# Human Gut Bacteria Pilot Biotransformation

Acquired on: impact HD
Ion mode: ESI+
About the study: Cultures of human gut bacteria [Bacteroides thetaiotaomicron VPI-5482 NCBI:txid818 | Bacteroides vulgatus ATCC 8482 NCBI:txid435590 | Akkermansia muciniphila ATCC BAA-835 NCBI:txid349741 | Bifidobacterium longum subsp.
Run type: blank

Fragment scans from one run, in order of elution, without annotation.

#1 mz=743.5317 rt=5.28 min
124.9795|102
142.9761|182
156.9947|139
365.2390|70
367.2519|999
368.2557|182
369.2572|65
381.2341|164
382.2338|78
383.2456|230
384.2482|72
385.2590|49
397.2278|116
399.2440|470
400.2487|139
401.2463|47

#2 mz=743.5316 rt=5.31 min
124.9788|125
142.9756|261
156.9928|102
199.0111|44
213.0284|71
365.2510|61
367.2524|999
368.2576|264
369.2570|54
381.2337|276
382.2348|126
383.2475|240
384.2511|50
385.2620|66
397.2284|136
398.2314|57
399.2444|564
400.2477|165

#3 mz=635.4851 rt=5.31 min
124.9790|94
138.9978|57
153.0162|67
249.1602|81
319.2094|999
320.2126|185
321.2249|670
322.2278|137
323.2391|91
335.2055|60
337.0905|181
337.2198|413
338.2241|69

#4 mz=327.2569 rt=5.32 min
60.9528|53
66.9984|55
76.9519|597
77.9502|54
81.0165|79
94.9676|999
95.0369|91
112.9828|181
117.0297|56
128.9962|64
131.0131|68
145.0332|72
147.0470|72
173.0688|54
309.2443|102
317.2369|50
325.2246|54
327.2572|375

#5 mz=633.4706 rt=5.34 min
124.9794|45
179.0364|47
249.1601|44
319.2093|999
320.2137|185
321.2251|365
322.2286|52
335.2054|87
337.0900|147
337.2211|185

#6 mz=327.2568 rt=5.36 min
76.9522|632
78.9492|54
81.0179|75
83.0338|54
94.9675|999
95.0373|48
95.9684|58
96.9987|47
108.9873|42
109.0562|82
112.9839|197
116.9934|105
120.9887|73
143.0517|41
145.0312|132
249.2377|47
309.2445|111
327.2587|238

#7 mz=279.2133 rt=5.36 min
79.0000|51
81.0175|148
84.9774|89
95.0003|999
95.0367|135
96.0032|72
97.0150|55
98.9283|55
98.9943|57
105.0249|105
109.0571|83
133.0675|60
134.9579|72
148.9894|224
149.0983|58
176.9582|50
221.1632|61
279.2135|411

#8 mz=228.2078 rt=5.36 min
71.9905|50
88.0255|66
102.0446|178
114.0502|32
116.0635|51
121.0550|36
149.0929|41
158.1237|34
228.2081|999

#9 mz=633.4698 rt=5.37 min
153.0162|41
179.0360|42
249.1609|54
319.2094|999
320.2125|201
321.2247|256
335.2050|84
337.0905|106
337.2211|139

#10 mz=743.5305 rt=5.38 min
124.9799|60
142.9757|249
156.9937|104
172.9911|71
213.0294|47
367.2524|999
368.2564|276
369.2523|58
381.2337|383
382.2392|129
383.2501|326
384.2522|104
385.2585|52
397.2288|126
399.2443|530
400.2453|127
401.2359|40

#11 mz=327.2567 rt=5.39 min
69.0137|55
76.9514|765
77.9520|89
94.9672|999
95.0368|59
95.9670|55
96.9985|63
108.9859|59
112.9812|67
115.0132|62
116.9927|116
120.9889|69
123.0745|57
131.0103|81
135.0077|63
147.0452|145
309.2453|86
327.2599|344

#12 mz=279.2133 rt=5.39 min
81.0168|198
83.0346|74
84.9774|134
91.0052|82
93.0199|64
95.0008|999
95.0363|338
96.0022|65
98.9267|110
116.9445|75
123.0739|63
134.9537|67
148.9873|273
191.0569|87
194.9690|86
221.1625|64
233.1095|91
279.2126|737

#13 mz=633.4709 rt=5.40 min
124.9790|56
179.0351|41
249.1595|69
319.2090|999
320.2125|226
321.2243|387
322.2296|59
335.2051|78
337.0896|145
337.2223|189

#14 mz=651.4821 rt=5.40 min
122.9995|131
124.9792|188
138.9974|174
152.9675|84
153.0170|70
170.9813|247
179.0358|102
249.1610|245
305.2303|113
319.2081|189
321.2253|158
335.2063|221
337.0912|436
337.2216|999
338.0932|97
338.2247|200
339.2315|74
367.2522|120

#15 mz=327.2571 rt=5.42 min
76.9518|744
77.9519|53
78.9489|56
94.9672|999
95.0351|119
95.9683|91
108.9854|65
112.9833|155
116.9943|81
120.9870|97
121.0577|50
131.0121|78
145.0307|74
147.0471|116
161.0639|77
175.0875|50
309.2429|93
327.2563|325

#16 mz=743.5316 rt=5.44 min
124.9783|121
142.9756|280
156.9954|73
172.9911|46
199.0103|54
367.2523|999
368.2551|260
369.2539|62
381.2330|93
382.2365|46
383.2498|68
397.2283|150
398.2311|50
399.2447|478
400.2474|156
401.2412|44

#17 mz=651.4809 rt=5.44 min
122.9993|72
124.9793|263
138.9978|198
152.9682|80
165.0176|82
170.9822|318
179.0380|132
249.1605|164
263.1810|75
305.2282|132
319.2120|79
321.2258|137
335.2059|116
337.0898|496
337.2213|999
338.0967|144
338.2246|200
367.2517|255

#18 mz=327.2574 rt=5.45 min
76.9526|557
81.0175|98
94.9674|999
95.0369|58
95.9683|79
107.0063|43
108.9882|95
109.0570|44
112.9811|161
117.0285|52
121.0596|45
143.0523|42
309.2451|131
327.2567|344

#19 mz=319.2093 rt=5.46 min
95.0353|60
317.1916|256
319.2103|999

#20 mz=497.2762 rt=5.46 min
95.0376|14
118.9308|11
137.0166|18
163.0383|12
170.9832|24
180.0778|11
186.9640|21
217.0452|11
252.0282|16
308.0974|16
309.1031|25
365.1722|27
385.1491|17
420.2504|13
421.2258|15
441.2112|203
442.2092|77
497.2764|999

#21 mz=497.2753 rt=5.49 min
152.9691|13
170.9799|19
219.1087|12
308.0936|21
309.0976|34
365.1662|27
385.1417|28
441.2086|285
442.2100|54
459.2332|14
497.2749|999

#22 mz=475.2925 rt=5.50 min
251.0251|827
252.0287|92
307.0929|999
308.0973|143
363.1600|818
364.1628|209
419.2275|81
473.3336|62

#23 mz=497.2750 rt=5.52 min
309.1042|20
364.1608|19
365.1645|19
385.1448|24
441.2092|252
442.2119|64
443.2169|11
497.2756|999

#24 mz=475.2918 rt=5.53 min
251.0252|772
252.0280|149
307.0931|999
308.0960|182
363.1601|792
364.1639|195
365.1646|41
419.2266|77
473.3377|71

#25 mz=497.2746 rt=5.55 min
309.0985|16
364.1597|14
365.1658|29
385.1421|21
441.2099|270
442.2122|66
443.2198|14
497.2749|999

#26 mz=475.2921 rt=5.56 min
251.0246|794
252.0283|135
307.0933|999
308.0966|171
363.1598|869
364.1638|203
419.2258|67
473.3375|82

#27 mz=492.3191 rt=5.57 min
251.0252|288
252.0282|48
307.0931|569
308.0962|88
363.1605|999
364.1634|254
419.2259|242
420.2300|63
475.2910|51

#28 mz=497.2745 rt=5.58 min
253.0342|12
309.1044|16
364.1631|18
365.1680|24
385.1402|19
441.2083|281
442.2146|79
497.2754|999

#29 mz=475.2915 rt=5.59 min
251.0248|856
252.0283|119
307.0928|999
308.0970|189
363.1602|868
364.1640|204
419.2244|66

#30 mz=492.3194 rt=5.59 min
251.0243|308
252.0283|59
307.0931|582
308.0963|98
363.1600|999
364.1646|221
419.2269|233
420.2311|81
475.2935|48

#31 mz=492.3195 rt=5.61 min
251.0249|269
252.0289|49
307.0929|581
308.0960|114
363.1600|999
364.1637|245
419.2265|245
420.2291|78
475.2893|55

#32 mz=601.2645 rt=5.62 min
305.2283|96
319.2088|112
519.2578|999
520.2609|316
521.2631|60

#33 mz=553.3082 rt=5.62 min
170.9814|59
223.0375|70
225.0222|51
251.0254|192
252.0292|52
299.0442|91
307.0922|475
308.0957|83
355.0562|61
363.1599|999
364.1648|218
419.2268|281
420.2308|91
497.2756|204
498.2798|41

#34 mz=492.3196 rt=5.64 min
251.0255|347
252.0278|40
307.0933|638
308.0954|104
363.1604|999
364.1641|291
419.2261|266
420.2304|84
475.2907|40

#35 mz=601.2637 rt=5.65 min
305.2277|143
319.2085|75
519.2579|999
520.2609|318

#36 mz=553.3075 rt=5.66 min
170.9830|49
223.0380|105
225.0182|61
251.0249|209
299.0411|88
300.0495|47
307.0923|653
308.0986|122
355.0572|109
363.1592|999
364.1651|279
419.2278|339
420.2272|107
441.2085|55
475.2918|80
476.2967|42
497.2783|173
551.3765|65

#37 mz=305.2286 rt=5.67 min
91.0043|116
154.9832|112
170.9806|134
212.2115|55
305.2311|999

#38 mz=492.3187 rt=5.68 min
251.0250|329
307.0927|565
308.0963|107
363.1599|999
364.1637|245
419.2261|267
420.2299|44
475.2910|60

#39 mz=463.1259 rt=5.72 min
167.0226|74
207.0055|64
223.0385|649
224.0396|203
225.0176|905
226.0187|170
227.0173|88
281.0323|65
283.0159|53
284.9933|113
297.0662|41
299.0444|999
300.0450|280
301.0431|177
355.0580|123
357.0485|40
461.3105|59
461.3524|42

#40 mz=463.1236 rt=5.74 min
167.0222|111
207.0038|40
223.0385|506
224.0406|92
225.0177|598
226.0203|184
227.0167|82
281.0326|58
283.0143|66
284.9880|75
297.0662|50
299.0442|999
300.0465|252
301.0441|144
355.0571|44
461.3556|88

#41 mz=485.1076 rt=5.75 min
104.9467|100
140.9977|48
170.9787|102
223.0386|296
224.0399|161
225.0312|214
226.0368|161
227.0159|371
237.0888|76
284.9944|60
299.0485|148
300.0480|133
301.0433|559
302.0423|190
329.2264|48
357.0596|90
483.2947|46
485.1087|999

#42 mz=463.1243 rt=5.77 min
167.0204|72
223.0376|538
224.0399|76
225.0180|646
226.0175|122
281.0327|101
283.0131|56
284.9906|86
297.0670|45
299.0447|999
300.0456|288
301.0421|116
355.0574|87
461.3506|68

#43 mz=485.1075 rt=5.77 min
169.0208|59
223.0394|190
224.0392|102
225.0337|259
226.0206|93
227.0169|222
239.0921|54
283.0299|67
286.9943|56
299.0494|161
300.0443|114
301.0430|471
302.0420|132
303.0418|63
345.2268|58
357.0561|135
483.3621|54
485.1088|999

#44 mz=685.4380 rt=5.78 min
124.9794|40
137.0176|38
142.9764|32
165.0542|38
170.9792|40
321.2245|59
323.2430|91
337.0908|36
337.2170|59
343.2126|51
367.2529|50
368.2536|57
374.3028|57
385.2661|82
519.2575|125
520.2598|60
683.4019|30
685.4371|999

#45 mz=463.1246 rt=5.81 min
149.0089|57
167.0220|87
207.0055|90
223.0384|676
224.0386|163
225.0177|724
226.0177|137
227.0145|138
281.0303|94
282.0348|52
284.9889|92
297.0635|74
299.0447|999
300.0459|253
301.0410|138
355.0567|110
461.2811|93
461.3543|296

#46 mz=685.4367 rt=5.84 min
137.0193|26
142.9765|15
156.9975|38
170.9819|23
321.2238|16
322.2270|21
323.2395|50
337.0876|24
337.2232|29
338.1039|18
355.0573|15
367.2522|35
368.2554|18
385.2674|38
519.2567|164
520.2598|50
683.4312|19
685.4389|999

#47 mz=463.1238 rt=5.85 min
138.9418|65
167.0208|67
223.0381|827
224.0394|192
225.0185|857
226.0206|226
227.0162|73
281.0298|64
283.0084|104
284.9899|103
299.0457|999
300.0447|379
301.0456|241
355.0571|91
460.3431|97
461.2783|137
461.3150|218
461.3550|431

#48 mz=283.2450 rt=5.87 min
69.0135|45
81.0184|43
93.0196|47
94.9983|44
95.0356|73
97.0508|48
109.0558|119
121.0580|44
129.0014|46
139.0832|88
170.9842|41
281.2766|999
283.2409|89

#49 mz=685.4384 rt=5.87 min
137.0206|23
142.9773|18
170.9804|35
255.0973|18
323.2434|41
343.2129|28
345.2317|25
353.2557|23
367.2530|27
368.2508|19
385.2626|30
497.2669|26
519.2595|145
520.2595|34
552.3347|18
553.3324|18
683.4693|18
685.4380|999

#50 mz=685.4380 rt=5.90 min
137.0152|17
142.9733|19
170.9803|41
321.2229|24
323.2430|37
343.2093|57
344.2176|14
345.2309|21
353.2710|28
385.2637|23
386.2613|17
437.3134|15
519.2529|70
520.2617|28
552.3211|15
683.3497|15
683.4159|25
685.4368|999

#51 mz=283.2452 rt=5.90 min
66.9991|46
81.0160|116
83.0350|83
84.9767|116
93.0198|98
95.0379|182
97.0231|79
97.0548|80
109.0542|82
121.0579|88
135.0744|67
149.0961|85
195.1466|47
240.2460|59
281.1530|49
281.2762|999
283.2460|118

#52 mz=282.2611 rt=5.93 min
69.0144|248
79.0029|431
81.0194|392
82.9990|253
83.0349|445
84.9755|265
93.0213|269
95.0363|999
97.0538|741
100.0293|450
107.0423|397
109.0559|303
111.0387|226
111.0721|486
121.0587|229
125.0551|337
128.0659|269
135.0768|681

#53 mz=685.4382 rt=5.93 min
142.9753|22
170.9835|14
321.2266|15
323.2397|16
343.2061|42
345.2241|36
353.2564|13
385.2668|36
405.3373|12
407.2883|13
497.2634|12
519.2558|66
520.2613|32
609.3992|14
665.4604|14
683.3798|13
683.4611|14
685.4386|999

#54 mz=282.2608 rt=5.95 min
69.0139|387
79.0013|313
81.0181|311
83.0341|881
86.0070|264
93.0215|810
95.0377|748
97.0530|999
100.0290|780
107.0401|511
109.0571|348
111.0360|590
121.0592|814
125.0551|461
135.0763|936
149.0959|553
240.2460|355
247.2170|383

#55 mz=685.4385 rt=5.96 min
124.9779|9
156.9927|11
343.2082|23
345.2233|18
357.1910|9
367.2549|10
385.2675|10
403.3007|9
519.2603|39
520.2623|12
552.3319|9
609.4238|11
641.4341|11
665.4631|9
682.5745|9
683.3987|17
683.4949|11
685.4383|999

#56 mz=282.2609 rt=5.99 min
69.0140|345
81.0192|468
82.9976|291
83.0337|777
84.9774|546
86.0111|333
95.0381|999
96.0396|498
97.0524|906
100.0285|588
107.0400|861
109.0565|756
111.0405|276
128.0645|318
135.0773|435
149.0957|672
153.0928|294
247.2178|375

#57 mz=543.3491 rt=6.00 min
181.0535|125
201.0114|116
229.0445|118
257.0378|126
259.0577|130
271.0945|125
277.1948|174
285.1152|120
287.0921|999
301.0747|187
357.1448|124
383.2350|130
455.2935|372
469.2690|124
497.2991|137
541.3369|579
541.4098|164
543.3521|349

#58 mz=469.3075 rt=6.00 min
109.0571|25
154.9884|33
170.9796|30
172.1091|27
183.0305|25
186.9651|24
193.0544|25
209.0546|35
451.2497|63
467.3037|35
469.3088|999

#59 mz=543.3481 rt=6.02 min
172.9756|218
215.0271|275
273.0791|225
287.0926|999
288.0945|363
291.2069|307
301.0769|438
301.1071|445
343.1294|243
385.2106|254
399.2213|359
413.2420|297
455.2909|581
456.3032|295
469.2704|490
525.3325|354
541.3193|470
543.3459|745

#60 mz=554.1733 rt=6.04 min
170.9820|99
223.0385|999
224.0387|267
225.0178|678
226.0192|115
284.9919|399
285.9951|98
299.0451|799
300.0460|274
301.0451|102
303.0008|114
355.0580|913
356.0578|318
357.0587|172
363.1591|88
371.0897|184
372.0891|103
373.0757|95

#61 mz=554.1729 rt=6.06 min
72.9929|114
167.0218|75
170.9804|76
223.0385|999
224.0386|171
225.0185|583
226.0183|134
284.9911|426
285.9936|99
286.9891|75
299.0448|866
300.0448|294
301.0433|113
303.0032|171
355.0566|946
356.0583|360
357.0545|200
371.0916|200

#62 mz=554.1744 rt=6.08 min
91.0076|95
223.0384|999
224.0393|185
225.0186|549
226.0188|111
284.9919|452
285.9926|89
286.9908|98
299.0446|958
300.0448|116
301.0442|180
303.0021|135
355.0580|864
356.0583|362
357.0561|212
359.0168|90
371.0889|160
372.0919|98

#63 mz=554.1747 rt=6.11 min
91.0076|77
223.0385|999
224.0385|198
225.0186|649
226.0187|133
284.9909|456
285.9917|139
286.9905|68
299.0450|909
300.0454|311
301.0432|127
303.0028|106
355.0570|941
356.0578|317
357.0564|220
359.0153|91
371.0913|177
372.0885|90

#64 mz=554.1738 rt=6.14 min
72.9921|101
91.0076|88
223.0388|999
224.0396|223
225.0183|624
226.0177|114
284.9915|469
285.9925|127
299.0449|936
300.0451|263
301.0437|157
303.0035|110
355.0572|933
356.0584|364
357.0561|202
359.0164|84
371.0900|149
373.0716|84

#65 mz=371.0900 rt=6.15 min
91.0082|219
120.9843|84
149.0073|80
167.0228|206
169.0028|84
266.9806|169
268.9624|107
283.2448|570
284.2524|121
284.9908|999
285.9926|276
286.9922|118
299.0458|578
300.0428|154
303.0035|72
355.0479|75
368.4129|109
369.2926|115

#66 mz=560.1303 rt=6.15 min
223.0405|125
224.0406|129
225.0326|191
226.0199|111
227.0158|83
228.0199|54
285.9950|86
286.9889|77
287.0942|65
299.0433|69
300.0456|146
301.0407|125
302.0434|122
356.0609|94
357.0551|177
358.0560|133
359.0548|84
560.1301|999

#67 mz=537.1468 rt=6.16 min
72.9927|171
91.0079|124
170.9836|218
223.0369|702
224.0390|174
225.0167|515
282.2608|153
284.9907|639
299.0460|596
300.0470|166
301.0431|178
303.0038|150
355.0560|999
356.0568|345
357.0583|211
371.0874|133
497.2784|166
534.4201|156

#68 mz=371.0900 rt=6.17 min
72.9924|199
91.0071|124
167.0193|158
225.0168|102
266.9765|137
267.9844|101
268.9604|231
283.2479|291
284.2537|118
284.9907|999
285.9938|126
286.9909|130
299.0467|514
300.0457|167
301.0482|115
303.0000|218
304.0031|150
368.4128|95

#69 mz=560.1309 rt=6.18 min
223.0391|174
224.0385|137
225.0350|239
226.0300|99
227.0162|129
284.9934|105
285.9931|105
286.9889|107
287.9874|109
299.0421|102
300.0437|121
301.0423|221
302.0439|206
356.0588|124
357.0569|251
358.0559|276
359.0557|151
560.1315|999

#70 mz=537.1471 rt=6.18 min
72.9925|103
91.0081|94
167.0222|151
170.9825|122
223.0387|419
225.0203|513
284.9919|646
285.9913|198
299.0443|694
300.0462|170
303.0044|182
355.0573|999
356.0606|316
357.0548|241
371.0926|235
373.0780|105
497.2743|161
534.4153|116

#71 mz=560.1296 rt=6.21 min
223.0386|263
225.0305|263
226.0211|94
227.0197|177
284.9886|76
286.9886|167
287.0936|116
299.0447|117
300.0483|120
301.0412|252
301.1957|110
302.0438|156
356.0575|77
357.0547|240
358.0545|141
359.0488|104
374.0879|88
560.1307|999

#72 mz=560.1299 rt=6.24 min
223.0379|151
224.0415|108
225.0363|216
227.0167|174
284.9901|82
286.9858|79
287.9887|107
299.0398|89
300.0453|80
301.0420|182
302.0434|155
356.0568|78
357.0576|166
358.0579|181
359.0534|106
557.3861|85
557.4172|120
560.1303|999

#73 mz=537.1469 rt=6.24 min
170.9828|147
223.0375|521
225.0181|303
239.0901|157
282.2615|272
284.9899|664
299.0436|220
300.0486|165
301.0410|119
303.0035|168
355.0575|999
356.0618|198
357.0571|191
371.0882|165
497.2755|233
534.4084|170
535.3444|187
535.3917|137

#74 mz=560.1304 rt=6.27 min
223.0381|154
224.0395|129
225.0331|333
226.0352|115
227.0131|131
228.0177|80
286.9892|105
287.9865|105
299.0462|139
300.0465|83
301.0468|150
302.0413|207
357.0579|214
358.0550|214
359.0592|106
557.3804|130
557.4166|142
560.1289|999
